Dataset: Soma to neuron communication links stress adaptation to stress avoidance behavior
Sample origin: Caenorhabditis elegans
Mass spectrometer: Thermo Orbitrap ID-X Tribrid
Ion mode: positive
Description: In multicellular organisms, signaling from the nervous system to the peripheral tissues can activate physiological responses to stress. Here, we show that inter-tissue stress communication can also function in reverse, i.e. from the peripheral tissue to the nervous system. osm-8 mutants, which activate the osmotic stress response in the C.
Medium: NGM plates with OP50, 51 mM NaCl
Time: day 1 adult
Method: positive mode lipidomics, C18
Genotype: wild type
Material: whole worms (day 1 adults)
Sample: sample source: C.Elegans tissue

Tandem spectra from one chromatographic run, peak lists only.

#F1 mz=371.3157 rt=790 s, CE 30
115.421:944 122.289:999 149.566:892

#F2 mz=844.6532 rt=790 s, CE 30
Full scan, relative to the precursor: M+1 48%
184.073:999 661.517:42 786.598:72

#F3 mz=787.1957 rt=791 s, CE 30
184.073:999 185.076:43

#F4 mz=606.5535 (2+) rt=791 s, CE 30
165.449:58 265.252:71 494.479:50 606.553:999

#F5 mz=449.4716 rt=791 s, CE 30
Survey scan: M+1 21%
58.040:411 71.085:615 95.086:999 109.101:806 386.694:551

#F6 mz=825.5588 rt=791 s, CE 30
184.073:999 185.077:103

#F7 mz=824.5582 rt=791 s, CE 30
184.073:999 185.077:56

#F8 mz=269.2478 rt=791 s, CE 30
132.566:850 142.185:999 204.326:864

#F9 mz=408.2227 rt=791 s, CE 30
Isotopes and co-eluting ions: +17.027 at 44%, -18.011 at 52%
50.421:926 63.083:999 199.619:899

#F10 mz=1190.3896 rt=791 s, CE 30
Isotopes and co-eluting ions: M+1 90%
146.982:161 184.073:999 504.346:212 625.519:184 749.509:125 808.582:198

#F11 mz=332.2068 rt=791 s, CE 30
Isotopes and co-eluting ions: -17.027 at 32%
64.320:970 74.609:960 130.794:930 156.334:999 161.805:919 184.788:961

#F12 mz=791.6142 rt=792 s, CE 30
184.073:999 185.077:378 186.078:527 187.082:125 312.120:65 389.955:90

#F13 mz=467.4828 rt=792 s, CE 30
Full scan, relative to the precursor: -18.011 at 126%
95.057:999 130.960:881

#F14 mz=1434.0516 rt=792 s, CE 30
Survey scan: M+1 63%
157.490:321 158.192:299 316.439:300 563.504:717 589.525:999

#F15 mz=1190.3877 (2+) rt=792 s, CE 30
181.006:45 184.073:999 185.076:50 504.346:169 505.341:55 603.534:54 625.520:147 626.527:86 749.504:92 750.518:87 786.598:92 787.609:92 808.581:234 809.584:202

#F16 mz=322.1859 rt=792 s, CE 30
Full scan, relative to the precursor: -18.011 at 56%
62.844:746 79.119:909 84.325:785 138.570:999 153.313:756 225.268:764

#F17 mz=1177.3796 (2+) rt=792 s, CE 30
184.074:999 749.518:220 786.605:125 808.595:174 1674.854:110

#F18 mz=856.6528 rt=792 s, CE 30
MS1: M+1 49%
175.161:157 184.074:999 267.219:166 478.295:165

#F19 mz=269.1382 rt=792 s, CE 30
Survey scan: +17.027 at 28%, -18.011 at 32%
50.354:854 58.305:973 68.425:978 151.919:981 161.419:932 199.966:964 200.889:978 219.339:999

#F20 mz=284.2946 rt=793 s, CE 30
61.875:508 71.848:463 105.094:554 128.210:556 152.624:493 209.597:544 284.293:999

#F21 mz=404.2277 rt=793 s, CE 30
58.288:845 143.926:866 172.518:899 265.042:999 320.279:992

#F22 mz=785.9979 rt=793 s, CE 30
184.073:999

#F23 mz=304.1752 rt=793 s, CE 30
64.737:999 124.051:977 126.405:958 239.524:984

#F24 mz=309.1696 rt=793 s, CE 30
53.753:909 69.101:999 77.840:805 88.436:804 103.739:944 205.834:792 220.743:826 272.392:731

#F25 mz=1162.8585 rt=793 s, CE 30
170.405:275 184.074:999 227.541:274 359.649:299

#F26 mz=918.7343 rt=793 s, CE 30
140.131:128 151.826:137 172.205:151 184.073:999 188.091:138 345.690:141 606.654:128 701.214:134

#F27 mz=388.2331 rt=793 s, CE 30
59.045:853 146.002:830 150.019:999 171.106:898 188.084:856 189.860:883 189.881:980 235.749:844 263.141:846 267.300:877 278.736:854 288.717:840 302.877:904 356.419:981

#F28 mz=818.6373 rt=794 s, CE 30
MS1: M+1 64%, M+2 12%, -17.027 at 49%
99.893:49 184.073:999 474.466:68 487.461:56 760.588:97

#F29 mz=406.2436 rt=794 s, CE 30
176.261:999 337.609:923 397.065:938

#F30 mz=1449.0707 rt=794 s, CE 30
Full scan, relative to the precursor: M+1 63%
380.881:435 577.526:523 578.520:569 589.519:828 590.523:999 767.624:470 821.704:425 1015.118:503

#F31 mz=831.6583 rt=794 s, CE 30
91.648:916 129.122:855 271.381:999 403.653:927

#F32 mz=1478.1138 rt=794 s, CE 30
184.073:999 291.825:101 734.206:145 896.644:137

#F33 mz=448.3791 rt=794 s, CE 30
55.779:999 68.591:841 74.527:801 77.399:848 144.909:816 177.768:944

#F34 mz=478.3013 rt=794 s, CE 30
61.075:529 88.112:999 155.953:621 182.213:566 314.826:625 453.522:601

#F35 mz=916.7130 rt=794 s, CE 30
96.229:242 184.073:999 234.701:310 698.661:301

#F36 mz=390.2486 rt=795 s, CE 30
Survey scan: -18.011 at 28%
148.053:196 149.024:999 166.132:256 209.895:253 225.738:232

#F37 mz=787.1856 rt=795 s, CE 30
184.073:999 185.077:43

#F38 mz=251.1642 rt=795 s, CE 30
78.385:953 84.572:865 101.341:973 108.066:863 128.050:942 146.400:999

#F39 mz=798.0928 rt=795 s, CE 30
86.096:33 184.073:999

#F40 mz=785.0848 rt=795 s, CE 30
86.096:50 146.982:37 184.073:999 615.538:75 616.537:42

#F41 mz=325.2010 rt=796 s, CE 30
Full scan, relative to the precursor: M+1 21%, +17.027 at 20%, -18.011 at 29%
64.451:693 70.547:719 84.400:678 121.101:799 123.080:999 132.969:838 139.657:903

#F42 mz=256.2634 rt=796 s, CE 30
69.879:246 70.022:227 214.221:209 256.263:999

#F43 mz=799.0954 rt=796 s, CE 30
184.073:999 185.077:41

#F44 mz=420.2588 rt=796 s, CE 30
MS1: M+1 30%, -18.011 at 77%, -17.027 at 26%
52.981:830 56.435:836 94.822:868 98.427:872 113.337:883 114.871:830 121.394:826 387.326:999

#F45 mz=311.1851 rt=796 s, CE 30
56.424:992 91.305:999 210.233:978 279.573:973

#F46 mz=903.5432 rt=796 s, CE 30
184.073:999 300.014:103 301.014:45 504.343:145 505.352:37 786.602:113 843.520:52

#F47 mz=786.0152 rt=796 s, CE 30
184.073:999

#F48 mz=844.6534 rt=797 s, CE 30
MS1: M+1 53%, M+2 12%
184.073:999 786.604:67

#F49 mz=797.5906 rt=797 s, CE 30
86.096:34 184.073:999

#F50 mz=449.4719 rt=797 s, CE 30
85.092:877 88.111:936 129.170:957 194.210:858 255.951:898 356.734:832 410.294:999

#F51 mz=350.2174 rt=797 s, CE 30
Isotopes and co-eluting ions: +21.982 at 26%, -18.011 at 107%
177.904:969 198.389:999

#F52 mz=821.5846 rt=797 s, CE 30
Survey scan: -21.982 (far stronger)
86.096:84 146.982:169 184.073:999 616.537:43 637.512:34 638.524:142 762.512:64

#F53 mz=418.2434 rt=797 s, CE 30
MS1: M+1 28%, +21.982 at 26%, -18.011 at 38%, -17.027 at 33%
52.316:913 74.386:891 76.706:919 129.000:999 166.712:888

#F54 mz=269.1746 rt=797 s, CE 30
56.944:898 69.564:999 71.175:840 120.061:866 202.812:880 250.419:891

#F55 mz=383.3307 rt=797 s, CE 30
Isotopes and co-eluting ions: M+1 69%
51.965:202 54.824:208 121.504:177 146.775:196 363.613:221 383.329:999

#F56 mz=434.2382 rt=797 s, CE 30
68.908:920 101.987:999 217.921:944

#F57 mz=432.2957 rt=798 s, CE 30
88.112:999 93.096:507 243.954:497 319.059:464 336.693:481 393.363:513 416.275:433

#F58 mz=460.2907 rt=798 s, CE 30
59.016:918 88.112:975 88.752:960 108.236:985 110.374:997 159.066:999 194.585:951 300.508:923

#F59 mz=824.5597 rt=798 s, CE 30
184.073:999

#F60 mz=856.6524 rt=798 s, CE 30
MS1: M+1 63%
152.937:84 184.074:999 189.001:100 298.925:100 366.103:86
